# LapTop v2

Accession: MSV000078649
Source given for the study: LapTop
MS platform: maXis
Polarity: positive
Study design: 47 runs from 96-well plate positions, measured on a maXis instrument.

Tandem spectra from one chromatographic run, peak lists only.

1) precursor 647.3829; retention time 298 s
1. 105.0714 (0.377)
2. 125.0946 (0.571)
3. 151.1134 (0.370)
4. 171.1007 (0.566)
5. 191.1008 (0.271)
6. 227.1261 (1.000)
7. 253.1434 (0.273)
8. 319.1855 (0.241)
9. 365.2080 (0.241)
10. 423.2366 (0.357)
11. 459.2561 (0.330)
12. 505.2577 (0.246)
13. 603.4070 (0.248)
14. 645.3907 (0.432)

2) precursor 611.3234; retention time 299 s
1. 125.0958 (0.184)
2. 155.1090 (0.110)
3. 157.0822 (0.118)
4. 171.1023 (0.100)
5. 197.0777 (0.267)
6. 211.0932 (0.467)
7. 227.1262 (0.290)
8. 301.0952 (0.098)
9. 401.2162 (0.128)
10. 423.1998 (1.000)
11. 424.2006 (0.215)
12. 437.2132 (0.481)
13. 438.2164 (0.205)
14. 609.3380 (0.166)

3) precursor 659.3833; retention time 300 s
1. 105.0667 (0.275)
2. 121.1018 (0.352)
3. 125.0974 (0.481)
4. 145.1018 (0.286)
5. 163.1125 (0.444)
6. 171.1033 (0.329)
7. 173.0952 (0.305)
8. 209.1151 (0.385)
9. 227.1276 (1.000)
10. 228.1261 (0.310)
11. 265.1446 (0.479)
12. 435.2353 (0.354)
13. 657.3655 (0.301)
14. 659.3781 (0.319)

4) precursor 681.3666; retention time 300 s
1. 171.1019 (0.332)
2. 177.0919 (0.298)
3. 184.0707 (0.481)
4. 191.1009 (0.382)
5. 209.0787 (0.550)
6. 227.1289 (0.718)
7. 283.1593 (0.351)
8. 338.2804 (0.279)
9. 437.2242 (0.324)
10. 493.2400 (0.580)
11. 494.2419 (0.408)
12. 678.3820 (0.374)
13. 679.3420 (1.000)
14. 679.4489 (0.412)

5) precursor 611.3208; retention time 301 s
1. 171.1059 (0.144)
2. 183.0997 (0.135)
3. 211.0909 (0.148)
4. 227.1278 (0.136)
5. 303.1299 (0.121)
6. 309.1667 (0.126)
7. 337.1998 (0.127)
8. 423.1989 (0.297)
9. 437.2094 (0.271)
10. 437.2384 (0.103)
11. 451.2294 (0.133)
12. 459.2029 (0.108)
13. 609.3318 (0.270)
14. 611.3128 (1.000)

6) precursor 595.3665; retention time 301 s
1. 109.0999 (0.350)
2. 123.0806 (0.287)
3. 211.0930 (0.308)
4. 212.0749 (0.283)
5. 227.1304 (0.586)
6. 351.2141 (0.574)
7. 359.1846 (0.287)
8. 407.2348 (0.443)
9. 409.2194 (0.987)
10. 437.2197 (0.477)
11. 439.2181 (0.599)
12. 495.2560 (0.304)
13. 496.2639 (0.317)
14. 593.3341 (1.000)

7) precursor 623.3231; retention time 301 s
1. 123.0805 (0.163)
2. 159.1271 (0.171)
3. 171.1040 (0.133)
4. 209.0790 (0.776)
5. 211.0938 (0.203)
6. 227.1297 (0.197)
7. 249.1109 (0.212)
8. 381.1812 (0.150)
9. 435.1968 (1.000)
10. 436.2026 (0.127)
11. 437.2157 (0.539)
12. 620.3779 (0.218)
13. 621.3092 (0.265)
14. 621.3971 (0.289)

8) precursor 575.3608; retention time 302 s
1. 97.1017 (0.258)
2. 125.0964 (0.515)
3. 171.1022 (0.771)
4. 227.1274 (1.000)
5. 228.1331 (0.213)
6. 245.1388 (0.330)
7. 369.2266 (0.576)
8. 387.2376 (0.569)
9. 388.2418 (0.195)
10. 397.2271 (0.235)
11. 415.2329 (0.175)
12. 539.3212 (0.287)
13. 540.3185 (0.197)
14. 557.3298 (0.259)

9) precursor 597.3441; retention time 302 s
1. 107.0852 (0.184)
2. 125.0955 (0.259)
3. 153.0915 (0.140)
4. 171.1019 (0.328)
5. 211.0924 (0.384)
6. 227.1292 (0.479)
7. 245.1352 (0.192)
8. 387.2388 (0.163)
9. 409.2180 (1.000)
10. 410.2209 (0.219)
11. 413.2150 (0.235)
12. 437.2156 (0.363)
13. 438.2119 (0.160)
14. 595.3438 (0.944)

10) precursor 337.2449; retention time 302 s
1. 106.9689 (0.213)
2. 110.0971 (0.232)
3. 111.0569 (0.220)
4. 134.0938 (0.224)
5. 165.0972 (0.216)
6. 177.0887 (0.335)
7. 193.1230 (0.295)
8. 211.0654 (0.224)
9. 212.1038 (0.232)
10. 269.1380 (0.220)
11. 291.1535 (0.248)
12. 319.1957 (0.232)
13. 335.1801 (0.287)
14. 335.2180 (1.000)

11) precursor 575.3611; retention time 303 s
1. 97.1011 (0.323)
2. 107.0860 (0.285)
3. 125.0962 (0.524)
4. 153.0897 (0.448)
5. 171.1015 (0.848)
6. 172.1061 (0.199)
7. 227.1276 (1.000)
8. 228.1303 (0.247)
9. 245.1387 (0.352)
10. 295.1910 (0.221)
11. 369.2265 (0.507)
12. 387.2391 (0.506)
13. 415.2341 (0.365)
14. 557.3316 (0.193)

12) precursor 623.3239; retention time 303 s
1. 145.0339 (0.489)
2. 166.0925 (0.484)
3. 207.1477 (0.511)
4. 209.0772 (0.436)
5. 211.0917 (0.549)
6. 249.1092 (0.425)
7. 331.1870 (0.419)
8. 333.2036 (0.446)
9. 435.1962 (0.904)
10. 437.2153 (0.721)
11. 619.3561 (0.414)
12. 620.3668 (1.000)
13. 620.3845 (0.473)
14. 621.3907 (0.710)
